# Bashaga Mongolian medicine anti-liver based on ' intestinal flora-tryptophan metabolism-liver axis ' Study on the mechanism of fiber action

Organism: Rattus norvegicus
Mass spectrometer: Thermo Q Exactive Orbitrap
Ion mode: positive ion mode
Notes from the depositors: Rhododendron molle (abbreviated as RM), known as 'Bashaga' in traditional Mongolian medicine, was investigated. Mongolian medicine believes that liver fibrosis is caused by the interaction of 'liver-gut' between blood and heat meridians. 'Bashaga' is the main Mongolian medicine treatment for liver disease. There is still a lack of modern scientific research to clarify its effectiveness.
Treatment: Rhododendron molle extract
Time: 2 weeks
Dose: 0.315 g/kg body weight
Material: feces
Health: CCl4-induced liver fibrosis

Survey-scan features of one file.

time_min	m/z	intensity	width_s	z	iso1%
12.54	138.9954	3.2e5	28	-	-
12.54	142.9912	3.0e5	30	-	-
12.54	130.1505	2.6e5	15	-	-
12.54	100.9570	2.5e5	37	-	-
12.54	158.9861	2.1e5	37	-	-
12.57	447.2864	1.5e6	11	-	-
12.57	425.3046	1.0e6	6	-	-
12.57	535.3995	3.0e5	9	-	-
12.57	113.5187	2.0e5	13	-	-
12.61	528.4986	9.6e5	9	-	-
12.61	481.3653	7.0e5	9	-	-
12.61	550.4801	7.0e5	11	-	-
12.61	631.4899	6.4e5	11	-	-
12.61	627.4596	5.0e5	13	-	-
12.61	313.2733	4.0e5	28	-	-
12.61	629.4168	3.6e5	9	-	-
12.61	343.2218	3.5e5	6	-	-
12.61	455.3491	3.4e5	9	-	-
12.61	467.3495	3.3e5	6	-	-
12.61	296.1493	3.1e5	9	-	-
12.61	188.9786	2.5e5	37	-	-
12.61	603.4969	2.4e5	11	-	-
12.61	245.2306	2.0e5	13	-	-
12.61	716.4418	2.0e5	15	-	-
12.61	392.3842	1.9e5	19	-	-
12.64	628.1940	1.1e6	6	-	-
12.64	469.3271	4.0e5	9	-	-
12.64	663.4223	3.3e5	15	-	-
12.64	185.9888	2.4e5	30	-	-
12.64	399.2122	2.2e5	17	-	-
12.68	209.0127	8.0e5	45	-	-
12.68	397.3463	8.0e5	11	-	-
12.68	579.4585	6.7e5	9	-	-
12.68	398.3625	5.7e5	9	-	-
12.68	193.1587	3.7e5	9	-	-
12.68	369.3513	3.4e5	13	-	-
12.68	554.3040	3.2e5	9	-	-
12.68	453.3335	2.7e5	11	-	-
12.68	108.5179	2.4e5	17	-	-
12.68	540.5345	2.3e5	9	-	-
12.68	387.3616	2.2e5	13	-	-
12.72	413.3775	2.3e6	19	1	30
12.72	175.1481	3.7e5	9	-	-
12.75	352.2843	1.1e6	6	-	-
12.75	295.2630	8.6e5	6	-	-
12.75	263.2366	4.8e5	6	-	-
12.75	536.1650	4.5e5	17	-	-
12.75	449.3385	3.2e5	11	-	-
12.75	447.2561	2.9e5	24	-	-
12.75	611.1842	2.6e5	21	-	-
12.75	201.2505	2.4e5	30	-	-
12.75	721.3239	2.3e5	17	-	-
12.79	385.3462	1.3e6	13	1	36
12.79	425.3391	1.1e6	9	-	-
12.79	870.6154	3.0e5	19	-	-
12.82	403.3570	8.0e5	11	-	-
12.89	429.3713	9.3e5	9	-	-
12.89	618.4780	2.6e5	15	-	-
12.93	205.1224	3.5e5	9	-	-
